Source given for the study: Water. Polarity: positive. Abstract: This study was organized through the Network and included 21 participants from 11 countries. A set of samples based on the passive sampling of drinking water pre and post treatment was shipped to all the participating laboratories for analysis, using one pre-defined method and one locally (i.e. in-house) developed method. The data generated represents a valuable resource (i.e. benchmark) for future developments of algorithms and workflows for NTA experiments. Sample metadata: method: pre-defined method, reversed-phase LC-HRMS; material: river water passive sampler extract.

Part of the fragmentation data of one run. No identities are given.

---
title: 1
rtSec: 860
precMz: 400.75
peaks:
  126.0469: 58
  126.0500: 111
  142.9339: 161
  142.9406: 99
  164.9187: 97
  164.9223: 87
  194.0767: 96
  194.0845: 83
  264.1202: 120
  264.1248: 92
  296.2885: 67
  296.2957: 61
  318.2746: 99
  363.3272: 89
  363.3352: 93
  373.2382: 65
  381.1994: 61
  383.2441: 65
  385.2143: 52
  390.2951: 56
  399.1782: 1000
  399.2202: 68

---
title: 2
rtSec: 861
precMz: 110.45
peaks:
  51.0219: 56
  53.0359: 38
  55.0534: 164
  55.0555: 54
  58.0641: 1000
  59.0707: 282
  62.9274: 301
  62.9608: 31
  64.9252: 79
  65.0383: 89
  66.0316: 46
  67.0519: 108
  69.0436: 32
  69.0681: 38
  77.0381: 127
  79.0521: 90
  79.0571: 36
  80.9708: 119
  81.0681: 53
  91.0525: 79
  93.0431: 110
  103.9534: 46

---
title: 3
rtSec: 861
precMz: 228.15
peaks:
  55.0523: 641
  57.0682: 602
  67.0519: 503
  77.0369: 727
  77.0394: 602
  79.0521: 772
  81.0668: 523
  81.0706: 602
  91.0511: 1000
  93.0688: 878
  95.0839: 563
  105.0642: 473
  105.0685: 842
  105.0714: 711
  107.0462: 477
  107.0825: 593
  119.0835: 847
  129.0688: 566
  131.0813: 482
  131.0861: 636
  145.0987: 585
  213.1248: 506

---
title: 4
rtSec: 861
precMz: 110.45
peaks:
  51.0209: 79
  53.0369: 42
  55.0534: 99
  58.0641: 1000
  59.0718: 325
  59.0739: 167
  62.9285: 318
  62.9318: 70
  64.9263: 60
  65.0372: 103
  66.0327: 53
  67.0530: 115
  69.0424: 41
  69.0681: 36
  77.0357: 130
  77.0381: 99
  79.0521: 89
  80.9720: 120
  91.0538: 76
  93.0444: 103
  103.9520: 39
  105.0685: 37

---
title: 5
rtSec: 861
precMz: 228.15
peaks:
  55.0513: 757
  55.0544: 587
  57.0682: 495
  77.0369: 672
  79.0521: 660
  81.0681: 625
  91.0511: 1000
  91.0551: 693
  93.0688: 879
  95.0825: 389
  95.0853: 407
  105.0670: 813
  105.0714: 504
  107.0476: 460
  107.0854: 515
  119.0819: 662
  121.0632: 447
  129.0672: 418
  131.0845: 493
  133.1012: 498
  145.0987: 547
  213.1227: 511

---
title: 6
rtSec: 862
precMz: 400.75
peaks:
  107.0825: 149
  142.9339: 239
  142.9372: 240
  159.1118: 234
  164.9152: 236
  164.9206: 205
  194.0768: 350
  194.0807: 425
  264.1111: 147
  264.1180: 424
  264.1248: 366
  264.1317: 199
  296.2958: 145
  318.2747: 150
  379.2177: 187
  395.2334: 163
  395.2418: 190
  395.2473: 164
  395.2585: 134
  399.1614: 336
  399.1754: 1000
  399.1867: 624

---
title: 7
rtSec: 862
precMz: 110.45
peaks:
  51.0219: 64
  55.0533: 120
  58.0640: 1000
  59.0718: 272
  62.9284: 257
  64.9251: 70
  64.9274: 67
  65.0360: 92
  65.0406: 45
  66.0327: 39
  67.0530: 101
  69.0436: 31
  69.0459: 31
  70.0621: 37
  77.0369: 97
  79.0546: 71
  80.9707: 93
  80.9733: 111
  91.0538: 93
  93.0430: 95
  93.0457: 74
  103.9534: 44

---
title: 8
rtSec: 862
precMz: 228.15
peaks:
  55.0533: 900
  57.0671: 443
  57.0693: 563
  67.0518: 511
  77.0356: 635
  77.0381: 771
  79.0546: 626
  81.0693: 759
  91.0497: 657
  91.0524: 973
  93.0660: 1000
  93.0687: 767
  95.0839: 549
  105.0670: 658
  105.0699: 864
  107.0839: 581
  119.0834: 704
  129.0655: 492
  131.0828: 598
  133.0979: 462
  143.0816: 467
  145.1003: 463

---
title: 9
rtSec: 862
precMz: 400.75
peaks:
  142.9355: 182
  164.9187: 357
  164.9277: 161
  166.0854: 284
  194.0826: 300
  236.1260: 167
  264.1224: 355
  264.1293: 191
  327.0775: 217
  363.3271: 204
  363.3325: 161
  385.2336: 206
  389.2058: 175
  389.2446: 160
  395.2360: 266
  395.2444: 355
  395.2528: 262
  395.2639: 161
  399.1613: 246
  399.1781: 1000
  399.1865: 703
  399.2033: 196

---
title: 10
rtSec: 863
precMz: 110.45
peaks:
  51.0219: 67
  53.0369: 35
  55.0523: 96
  58.0640: 1000
  59.0718: 263
  62.9273: 292
  64.9251: 63
  65.0372: 87
  66.0304: 34
  66.0338: 41
  67.0518: 102
  69.0436: 49
  69.0692: 31
  77.0356: 113
  79.0483: 35
  79.0533: 83
  80.9720: 105
  80.9745: 59
  91.0524: 76
  93.0444: 78
  103.9576: 32
  105.0670: 35

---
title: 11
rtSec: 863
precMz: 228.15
peaks:
  55.0523: 697
  55.0544: 687
  57.0671: 565
  57.0693: 554
  58.0651: 553
  67.0518: 518
  77.0356: 781
  79.0521: 611
  81.0668: 642
  81.0693: 596
  91.0538: 611
  93.0687: 1000
  95.0825: 544
  95.0852: 525
  105.0670: 854
  105.0699: 699
  119.0819: 783
  119.0850: 712
  121.0987: 576
  131.0812: 558
  143.0849: 515
  145.1003: 510

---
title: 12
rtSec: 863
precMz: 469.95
peaks:
  164.9133: 618
  164.9187: 1000
  443.2496: 570
  443.2555: 875
  443.2614: 607
  445.2676: 554
  448.2644: 554
  449.2755: 570
  453.2537: 556
  455.2313: 607
  459.2417: 698
  461.2505: 560
  465.2539: 563
  465.2993: 565

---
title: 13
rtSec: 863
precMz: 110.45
peaks:
  51.0199: 42
  51.0219: 50
  55.0534: 130
  58.0641: 1000
  59.0718: 243
  59.0750: 73
  62.9273: 259
  62.9296: 215
  64.9252: 62
  64.9274: 74
  65.0360: 85
  65.0383: 71
  67.0518: 113
  69.0681: 51
  77.0369: 108
  79.0534: 73
  80.9720: 66
  80.9746: 73
  91.0524: 55
  91.0551: 40
  93.0430: 88
  103.9534: 41

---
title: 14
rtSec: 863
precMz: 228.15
peaks:
  55.0523: 700
  67.0530: 566
  77.0369: 718
  77.0393: 612
  79.0521: 542
  81.0668: 512
  81.0706: 500
  91.0511: 708
  93.0661: 600
  93.0688: 1000
  95.0839: 852
  105.0670: 831
  105.0699: 674
  107.0491: 472
  107.0839: 501
  119.0804: 545
  119.0835: 684
  121.0972: 403
  129.0671: 573
  131.0828: 550
  145.0986: 567
  157.0995: 455

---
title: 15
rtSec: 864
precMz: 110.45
peaks:
  51.0209: 50
  53.0369: 34
  55.0523: 153
  58.0641: 1000
  59.0718: 258
  59.0750: 92
  62.9273: 307
  62.9596: 34
  64.9252: 92
  65.0372: 101
  66.0315: 46
  67.0530: 106
  69.0424: 31
  69.0681: 34
  77.0369: 120
  79.0521: 87
  80.9733: 93
  91.0498: 70
  91.0524: 83
  93.0430: 101
  95.0825: 35
  103.9519: 42

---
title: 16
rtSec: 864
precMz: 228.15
peaks:
  55.0534: 747
  57.0671: 508
  77.0369: 630
  79.0508: 527
  81.0693: 576
  83.0467: 470
  91.0524: 847
  91.0551: 907
  93.0688: 1000
  95.0825: 533
  105.0656: 542
  105.0699: 737
  107.0868: 420
  119.0835: 804
  128.0580: 400
  131.0828: 535
  133.0980: 410
  143.0833: 511
  145.1003: 442
  157.0995: 505
  165.0522: 412
  224.1249: 429

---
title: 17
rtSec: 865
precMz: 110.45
peaks:
  51.0219: 38
  55.0533: 92
  55.0565: 45
  58.0640: 1000
  59.0664: 28
  59.0728: 212
  62.9273: 277
  62.9619: 36
  64.9251: 65
  65.0372: 93
  66.0315: 31
  67.0518: 73
  69.0424: 37
  77.0369: 125
  79.0508: 51
  79.0533: 59
  80.9733: 95
  86.0946: 25
  91.0524: 68
  91.0551: 61
  93.0430: 85
  93.0457: 65

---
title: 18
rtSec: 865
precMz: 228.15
peaks:
  55.0533: 1000
  57.0682: 377
  58.0640: 359
  59.0469: 363
  67.0530: 346
  69.0692: 402
  77.0369: 585
  79.0533: 390
  81.0668: 418
  91.0524: 701
  93.0687: 705
  95.0852: 502
  105.0656: 572
  105.0699: 621
  107.0461: 445
  107.0490: 377
  109.0994: 428
  119.0834: 592
  131.0812: 350
  131.0860: 454
  133.0996: 445
  143.0832: 420

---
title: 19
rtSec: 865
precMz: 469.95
peaks:
  164.9205: 1000
  164.9241: 558
  236.1476: 623
  437.2879: 582
  441.2893: 560
  449.2636: 560
  451.1998: 580
  451.2087: 578
  451.2177: 597
  451.2237: 662
  453.2596: 719
  455.2703: 859
  456.2712: 595
  465.2629: 552
  467.2848: 565

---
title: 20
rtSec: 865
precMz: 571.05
peaks:
  164.9169: 401
  513.2598: 320
  513.3043: 365
  515.2845: 371
  515.3036: 554
  517.3004: 351
  517.3259: 320
  525.2844: 408
  525.3230: 338
  527.2488: 356
  527.2907: 343
  527.3423: 512
  529.2847: 367
  529.3494: 332
  531.2825: 370
  539.2592: 1000
  540.2441: 380
  541.2888: 322
  541.3083: 357
  543.3156: 345
  545.3101: 427
  555.3246: 360

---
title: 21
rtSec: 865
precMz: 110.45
peaks:
  51.0209: 61
  51.0239: 34
  55.0523: 126
  58.0640: 1000
  59.0718: 271
  62.9273: 273
  64.9240: 62
  64.9274: 56
  65.0372: 100
  66.0315: 43
  67.0530: 111
  69.0424: 43
  77.0369: 141
  77.0393: 73
  79.0496: 57
  79.0521: 88
  80.9720: 120
  80.9745: 70
  91.0511: 58
  91.0538: 62
  93.0444: 89
  103.9548: 34

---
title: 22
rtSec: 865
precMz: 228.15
peaks:
  55.0523: 884
  57.0682: 489
  67.0530: 448
  77.0356: 644
  77.0381: 744
  79.0521: 535
  81.0668: 479
  91.0497: 625
  91.0538: 682
  93.0674: 1000
  93.0701: 863
  95.0825: 499
  95.0852: 524
  105.0656: 632
  105.0684: 666
  107.0476: 682
  119.0819: 800
  129.0671: 446
  131.0812: 562
  133.0979: 505
  135.0795: 458
  143.0832: 448

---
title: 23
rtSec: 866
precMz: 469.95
peaks:
  164.9187: 995
  236.1497: 548
  439.2069: 630
  443.1964: 677
  443.2112: 552
  443.2230: 587
  445.2557: 591
  451.1968: 625
  451.2087: 1000
  453.2626: 514
  455.2373: 529
  455.2762: 527
  457.3004: 870
  461.2625: 546
  465.2448: 516

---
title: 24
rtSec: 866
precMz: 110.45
peaks:
  51.0210: 63
  51.0230: 55
  55.0159: 35
  55.0523: 136
  58.0641: 1000
  59.0718: 281
  62.9274: 301
  64.9241: 58
  64.9263: 78
  65.0361: 86
  66.0316: 45
  67.0530: 112
  69.0448: 44
  69.0670: 46
  70.0645: 43
  77.0369: 146
  79.0534: 69
  80.9708: 101
  91.0525: 61
  91.0565: 50
  93.0431: 84
  103.9549: 36

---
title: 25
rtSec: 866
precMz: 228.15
peaks:
  55.0513: 684
  55.0534: 722
  57.0672: 550
  67.0530: 468
  77.0369: 598
  79.0521: 708
  81.0656: 444
  81.0694: 467
  91.0512: 856
  91.0538: 920
  93.0688: 1000
  105.0671: 902
  107.0477: 593
  107.0825: 466
  117.0685: 447
  119.0835: 654
  121.0632: 441
  129.0656: 450
  131.0829: 474
  133.0997: 537
  135.0780: 480
  145.1004: 422

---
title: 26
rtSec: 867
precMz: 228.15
peaks:
  55.0523: 1000
  57.0661: 562
  57.0682: 896
  57.0704: 622
  67.0530: 718
  77.0382: 931
  79.0509: 774
  81.0668: 708
  81.0694: 576
  91.0538: 994
  93.0661: 935
  93.0688: 909
  95.0839: 643
  105.0671: 985
  105.0714: 922
  107.0462: 730
  107.0854: 665
  119.0835: 803
  131.0845: 599
  135.0780: 618
  143.0833: 597
  145.0987: 812

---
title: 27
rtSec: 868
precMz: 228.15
peaks:
  55.0523: 690
  57.0671: 739
  57.0692: 599
  77.0344: 484
  77.0381: 619
  79.0533: 496
  81.0668: 460
  91.0511: 1000
  91.0537: 684
  93.0660: 786
  93.0701: 716
  105.0684: 735
  107.0476: 703
  111.0435: 508
  119.0834: 989
  128.0611: 508
  129.0655: 474
  129.0687: 516
  131.0860: 585
  133.0979: 457
  135.0778: 459
  157.0977: 527

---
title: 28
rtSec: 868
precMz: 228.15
peaks:
  55.0523: 725
  57.0692: 619
  67.0518: 497
  77.0356: 413
  77.0381: 453
  79.0533: 443
  81.0680: 510
  83.0467: 419
  91.0511: 794
  91.0551: 650
  93.0687: 1000
  93.0714: 565
  95.0839: 547
  105.0655: 644
  105.0684: 754
  107.0810: 478
  107.0839: 542
  119.0819: 515
  119.0849: 692
  133.0947: 461
  143.0815: 390
  155.0842: 453

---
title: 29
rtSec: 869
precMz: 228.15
peaks:
  55.0523: 1000
  57.0682: 712
  57.0703: 673
  67.0518: 677
  69.0693: 560
  77.0369: 857
  77.0393: 758
  79.0509: 633
  81.0693: 584
  91.0498: 588
  91.0538: 863
  93.0688: 889
  105.0699: 854
  107.0462: 631
  107.0491: 521
  109.0980: 628
  119.0819: 798
  119.0850: 647
  121.0647: 673
  129.0671: 645
  133.0980: 609
  145.0986: 577

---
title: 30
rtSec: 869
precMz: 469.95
peaks:
  164.9151: 279
  164.9205: 303
  437.3173: 223
  439.2393: 238
  441.2658: 212
  443.1995: 279
  451.1880: 208
  451.1999: 621
  451.2148: 1000
  451.2267: 442
  451.2357: 239
  452.2083: 315
  452.2173: 341
  452.2262: 227
  453.2029: 206
  457.2284: 240
  457.2494: 213
  457.2704: 228
  459.1756: 222
  459.2719: 217
  463.2697: 229
  467.2819: 360

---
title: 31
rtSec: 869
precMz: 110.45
peaks:
  51.0199: 53
  51.0219: 36
  55.0534: 120
  58.0641: 1000
  59.0718: 289
  62.9273: 287
  64.9240: 69
  64.9263: 75
  65.0372: 102
  66.0338: 36
  67.0530: 93
  69.0436: 38
  69.0681: 36
  77.0357: 92
  79.0534: 88
  80.9695: 70
  80.9720: 111
  91.0498: 51
  91.0538: 82
  93.0430: 107
  93.0457: 67
  98.9819: 33

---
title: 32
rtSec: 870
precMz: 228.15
peaks:
  55.0523: 629
  57.0682: 580
  67.0542: 479
  77.0369: 580
  77.0406: 429
  79.0509: 452
  79.0546: 483
  81.0668: 392
  81.0693: 399
  91.0524: 1000
  93.0688: 808
  95.0853: 454
  105.0685: 602
  107.0462: 469
  107.0825: 548
  119.0819: 712
  119.0850: 702
  120.0551: 394
  131.0812: 401
  131.0845: 377
  133.0996: 393
  145.1020: 605

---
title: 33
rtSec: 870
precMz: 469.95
peaks:
  164.9205: 379
  439.2393: 204
  441.2776: 184
  443.1965: 175
  443.2763: 255
  447.2991: 188
  448.2645: 185
  451.2029: 764
  451.2118: 1000
  451.2238: 478
  451.2297: 378
  452.2083: 267
  452.2173: 383
  457.2104: 212
  457.2494: 180
  459.2117: 202
  459.2418: 314
  461.2415: 198
  465.2933: 177
  465.2994: 186
  467.2819: 176

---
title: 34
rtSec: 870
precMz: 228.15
peaks:
  55.0523: 748
  57.0682: 607
  67.0518: 527
  77.0368: 1000
  79.0508: 543
  79.0533: 875
  91.0510: 882
  91.0537: 816
  93.0660: 714
  93.0701: 900
  95.0838: 691
  105.0670: 639
  105.0698: 659
  107.0461: 519
  107.0824: 570
  109.0979: 460
  111.0420: 460
  119.0849: 791
  121.1017: 460
  133.0995: 509
  145.0985: 577
  224.1269: 473

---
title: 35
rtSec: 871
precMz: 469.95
peaks:
  164.9168: 442
  164.9222: 243
  184.0709: 287
  435.2235: 317
  441.2597: 261
  443.2406: 264
  443.2672: 230
  448.2613: 292
  448.2732: 295
  449.2903: 248
  451.1937: 476
  451.2086: 1000
  451.2145: 828
  451.2294: 464
  452.2140: 408
  455.2252: 257
  455.2701: 268
  459.2445: 290
  465.2658: 271
  467.2422: 286
  467.2786: 297
  467.2877: 234

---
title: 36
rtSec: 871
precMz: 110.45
peaks:
  51.0219: 53
  55.0158: 34
  55.0523: 104
  58.0640: 1000
  59.0717: 248
  62.9273: 245
  62.9607: 51
  64.9262: 63
  65.0371: 91
  65.0394: 82
  66.0338: 39
  67.0518: 76
  69.0435: 42
  77.0368: 101
  79.0521: 63
  80.9732: 122
  91.0510: 54
  91.0537: 61
  93.0416: 77
  93.0443: 77
  95.0825: 47
  103.9519: 33

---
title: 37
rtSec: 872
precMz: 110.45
peaks:
  51.0199: 46
  51.0219: 43
  55.0512: 88
  55.0533: 133
  58.0640: 1000
  59.0717: 253
  62.9273: 255
  62.9618: 37
  64.9251: 65
  65.0371: 78
  66.0326: 36
  67.0495: 34
  67.0530: 81
  69.0424: 31
  77.0368: 114
  79.0520: 65
  80.9694: 101
  80.9720: 141
  91.0524: 65
  93.0430: 94
  93.0470: 47
  103.9533: 32

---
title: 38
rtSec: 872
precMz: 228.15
peaks:
  55.0512: 791
  55.0533: 824
  57.0682: 551
  67.0518: 514
  77.0356: 708
  79.0520: 644
  81.0680: 614
  91.0524: 758
  93.0673: 917
  95.0838: 595
  98.9818: 508
  105.0669: 1000
  105.0698: 686
  107.0853: 422
  119.0803: 585
  119.0834: 638
  131.0844: 453
  133.1011: 636
  145.0968: 458
  145.1036: 574
  147.0820: 440
  157.0994: 433

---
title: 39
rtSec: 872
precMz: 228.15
peaks:
  55.0523: 997
  57.0671: 590
  67.0530: 687
  77.0381: 766
  79.0508: 567
  79.0533: 573
  81.0680: 721
  83.0466: 671
  91.0510: 1000
  91.0537: 734
  93.0673: 899
  93.0700: 734
  95.0825: 616
  95.0866: 573
  98.9804: 562
  105.0655: 704
  105.0684: 789
  107.0824: 557
  119.0818: 637
  119.0849: 613
  143.0832: 636
  165.0520: 543

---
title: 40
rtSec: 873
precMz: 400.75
peaks:
  98.9804: 390
  98.9832: 516
  109.0994: 213
  164.9132: 167
  164.9168: 313
  164.9204: 299
  201.0773: 288
  201.0813: 261
  208.9522: 167
  270.1381: 554
  271.1427: 172
  271.1473: 179
  327.0774: 156
  385.2195: 165
  385.2306: 190
  385.2361: 281
  392.1273: 330
  392.1357: 750
  392.1413: 1000
  393.1371: 271
  393.1454: 224
  394.1398: 159

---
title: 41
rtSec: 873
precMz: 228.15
peaks:
  55.0533: 1000
  57.0671: 533
  57.0703: 393
  67.0529: 514
  77.0368: 585
  79.0520: 539
  91.0523: 860
  91.0550: 557
  93.0686: 821
  105.0669: 646
  105.0698: 691
  111.0419: 396
  119.0833: 791
  119.0864: 626
  121.0615: 414
  129.0670: 417
  131.0843: 508
  133.0978: 401
  145.0968: 418
  145.1001: 404
  147.0785: 553
  165.0538: 433

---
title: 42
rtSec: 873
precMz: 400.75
peaks:
  98.9818: 292
  119.0818: 65
  121.0986: 71
  164.9221: 118
  173.1308: 89
  201.0792: 276
  270.1403: 582
  271.1403: 130
  271.1541: 96
  298.1346: 107
  313.1584: 119
  314.1628: 101
  327.0747: 75
  379.2199: 66
  385.2249: 75
  387.2223: 93
  392.1438: 1000
  393.1425: 197
  394.1312: 68
  394.1451: 66
  399.1777: 120

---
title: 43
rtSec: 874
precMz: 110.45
peaks:
  51.0209: 58
  55.0522: 113
  58.0640: 1000
  59.0717: 259
  62.9273: 345
  62.9618: 49
  64.9262: 95
  65.0371: 94
  65.0394: 72
  66.0326: 40
  67.0506: 56
  67.0529: 113
  69.0435: 42
  77.0380: 112
  79.0520: 77
  80.9719: 143
  91.0496: 67
  91.0523: 77
  93.0416: 124
  93.0443: 90
  98.9831: 37
  103.9518: 37

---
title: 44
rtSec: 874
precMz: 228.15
peaks:
  55.0522: 798
  57.0681: 645
  58.0651: 520
  67.0518: 525
  77.0368: 663
  79.0508: 643
  79.0545: 578
  81.0667: 598
  81.0692: 553
  91.0510: 631
  91.0537: 1000
  93.0673: 872
  95.0851: 702
  105.0683: 733
  107.0446: 469
  117.0683: 534
  119.0833: 629
  121.0630: 482
  128.0594: 474
  145.0968: 493
  145.1001: 464
  147.0785: 476

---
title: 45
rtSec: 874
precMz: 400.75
peaks:
  98.9831: 277
  159.1169: 73
  164.9167: 145
  201.0831: 315
  202.0877: 77
  208.9500: 69
  270.1403: 755
  271.1425: 194
  298.1322: 113
  313.1559: 125
  314.1628: 93
  327.0797: 81
  373.2404: 79
  385.2276: 66
  392.1466: 1000
  393.1425: 289
  394.1451: 115
  399.1749: 162

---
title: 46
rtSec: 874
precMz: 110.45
peaks:
  51.0219: 60
  53.0379: 45
  55.0533: 108
  58.0640: 1000
  59.0717: 276
  62.9284: 303
  64.9251: 60
  65.0382: 73
  66.0326: 52
  67.0529: 106
  67.0552: 69
  69.0435: 52
  69.0668: 37
  77.0356: 85
  77.0380: 78
  79.0520: 66
  80.9719: 169
  91.0523: 80
  93.0416: 90
  93.0443: 111
  103.9518: 40
  103.9547: 43

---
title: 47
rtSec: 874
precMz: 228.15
peaks:
  55.0523: 990
  57.0671: 759
  58.0640: 551
  67.0529: 626
  77.0380: 848
  79.0533: 648
  81.0705: 595
  91.0510: 896
  93.0673: 1000
  93.0714: 744
  95.0838: 490
  98.9846: 508
  105.0683: 829
  107.0475: 592
  107.0853: 619
  109.0979: 467
  119.0818: 606
  119.0849: 604
  121.0615: 631
  145.1002: 576
  147.0768: 854
  157.0975: 526

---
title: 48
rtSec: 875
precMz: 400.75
peaks:
  98.9818: 293
  98.9887: 89
  164.9185: 104
  164.9240: 119
  201.0812: 317
  201.0872: 189
  201.0911: 89
  270.1334: 423
  270.1403: 603
  271.1380: 139
  271.1449: 144
  271.1519: 172
  298.1323: 91
  298.1371: 114
  313.1584: 98
  314.1628: 106
  392.1439: 1000
  393.1453: 179
  393.1508: 202
  393.1620: 140
  399.1805: 102
  399.1862: 85

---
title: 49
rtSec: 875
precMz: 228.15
peaks:
  55.0523: 838
  57.0681: 441
  67.0529: 470
  77.0368: 784
  79.0520: 470
  81.0680: 559
  91.0523: 1000
  93.0673: 834
  93.0700: 843
  95.0824: 558
  95.0852: 490
  98.9818: 474
  105.0655: 663
  105.0683: 809
  107.0823: 599
  119.0818: 766
  121.0630: 488
  131.0827: 737
  133.0994: 626
  147.0786: 515
  155.0701: 462
  155.0841: 439

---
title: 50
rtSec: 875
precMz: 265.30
peaks:
  57.0681: 926
  81.0692: 666
  95.0838: 691
  105.0683: 819
  107.0838: 742
  109.0979: 620
  129.0654: 649
  131.0811: 637
  145.1002: 792
  155.0806: 941
  157.0993: 723
  185.1312: 670
  225.0693: 618
  226.0602: 983
  229.1013: 693
  230.1074: 620
  245.1298: 674
  256.2604: 1000
  256.2649: 920
  256.2986: 647
  257.1871: 626
  259.1517: 721

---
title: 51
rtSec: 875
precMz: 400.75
peaks:
  98.9846: 161
  164.9167: 143
  201.0812: 341
  270.1403: 580
  271.1472: 149
  298.1347: 106
  313.1609: 92
  314.1628: 93
  373.2324: 73
  383.2217: 60
  387.2444: 58
  392.1411: 1000
  393.1481: 203
  393.2455: 115
  394.1424: 60
  395.2552: 53
  399.1862: 95

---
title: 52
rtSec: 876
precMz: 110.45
peaks:
  51.0209: 45
  51.0249: 36
  53.0368: 34
  55.0168: 33
  55.0533: 96
  58.0640: 1000
  59.0717: 277
  62.9284: 327
  62.9573: 41
  62.9629: 43
  64.9262: 65
  65.0360: 88
  65.0382: 86
  66.0326: 44
  67.0518: 108
  69.0447: 35
  77.0380: 118
  79.0520: 78
  80.9732: 173
  91.0523: 76
  91.0550: 63
  93.0429: 88

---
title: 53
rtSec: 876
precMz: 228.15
peaks:
  55.0512: 621
  55.0533: 693
  57.0681: 504
  77.0380: 792
  79.0533: 765
  81.0680: 420
  91.0523: 831
  93.0673: 1000
  95.0824: 548
  105.0654: 827
  105.0683: 753
  107.0823: 472
  107.0852: 667
  117.0683: 412
  119.0833: 574
  121.0646: 478
  129.0670: 482
  131.0827: 424
  145.1001: 522
  147.0802: 436
  147.1160: 407
  215.1232: 607

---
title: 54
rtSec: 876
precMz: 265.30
peaks:
  57.0692: 406
  69.0692: 385
  81.0692: 388
  95.0838: 484
  105.0698: 545
  109.0993: 443
  119.0833: 610
  143.0831: 471
  145.0984: 709
  155.0841: 568
  155.0876: 397
  178.0771: 445
  225.0734: 495
  225.0777: 400
  226.0580: 1000
  226.0665: 709
  239.0860: 383
  245.1364: 451
  254.1143: 383
  256.2671: 606
  256.2941: 467
  256.2986: 492

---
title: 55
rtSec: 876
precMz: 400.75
peaks:
  98.9790: 171
  98.9818: 333
  164.9185: 114
  164.9221: 119
  201.0772: 225
  201.0812: 268
  201.0851: 183
  208.9541: 85
  270.1380: 592
  271.1449: 160
  271.1518: 102
  298.1298: 100
  313.1534: 93
  313.1609: 85
  314.1653: 99
  392.1411: 1000
  392.1466: 870
  393.1397: 175
  393.1480: 165
  393.1591: 142
  393.2399: 101
  399.1805: 109

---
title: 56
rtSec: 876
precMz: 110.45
peaks:
  51.0209: 53
  53.0399: 41
  55.0179: 35
  55.0543: 138
  58.0640: 1000
  59.0717: 285
  59.0760: 59
  62.9284: 294
  62.9618: 32
  64.9239: 55
  64.9262: 63
  65.0371: 80
  66.0315: 34
  67.0518: 110
  69.0423: 46
  77.0368: 131
  79.0533: 86
  80.9719: 162
  80.9770: 46
  91.0523: 81
  93.0429: 100
  103.9547: 40

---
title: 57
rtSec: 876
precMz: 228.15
peaks:
  55.0522: 782
  57.0681: 554
  77.0380: 1000
  79.0520: 633
  81.0667: 583
  91.0523: 910
  93.0686: 995
  93.0714: 858
  95.0838: 864
  105.0654: 634
  105.0683: 817
  107.0823: 550
  119.0818: 623
  119.0848: 659
  121.0615: 497
  129.0702: 546
  131.0843: 476
  133.0962: 458
  145.1018: 481
  149.0223: 675
  155.0841: 503
  159.1151: 584

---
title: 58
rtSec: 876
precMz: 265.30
peaks:
  55.0512: 490
  55.0533: 339
  57.0681: 359
  105.0683: 589
  107.0838: 371
  109.0993: 407
  119.0818: 365
  119.0864: 350
  121.0986: 372
  145.1001: 527
  159.1151: 339
  225.0692: 364
  226.0538: 523
  226.0623: 1000
  229.0991: 427
  244.1220: 359
  254.0539: 376
  254.0606: 388
  256.2604: 556
  256.2941: 343
  256.3053: 463
  259.1472: 359

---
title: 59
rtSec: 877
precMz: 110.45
peaks:
  51.0219: 61
  53.0368: 44
  55.0533: 136
  58.0640: 1000
  59.0717: 262
  62.9273: 244
  62.9607: 50
  64.9251: 71
  64.9273: 55
  65.0371: 108
  66.0326: 36
  67.0529: 106
  69.0435: 37
  77.0356: 80
  77.0380: 88
  79.0508: 80
  79.0533: 86
  80.9719: 158
  91.0523: 70
  93.0416: 72
  93.0456: 81
  103.9532: 52

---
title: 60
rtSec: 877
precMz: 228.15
peaks:
  55.0533: 1000
  57.0681: 614
  77.0380: 745
  79.0533: 541
  81.0692: 529
  81.0718: 469
  91.0523: 931
  93.0700: 904
  95.0838: 579
  105.0683: 916
  107.0460: 357
  107.0852: 455
  109.1008: 486
  119.0848: 653
  121.0630: 714
  121.1001: 465
  129.0686: 376
  131.0843: 443
  133.0978: 549
  145.1001: 442
  159.1133: 366
  165.0646: 399
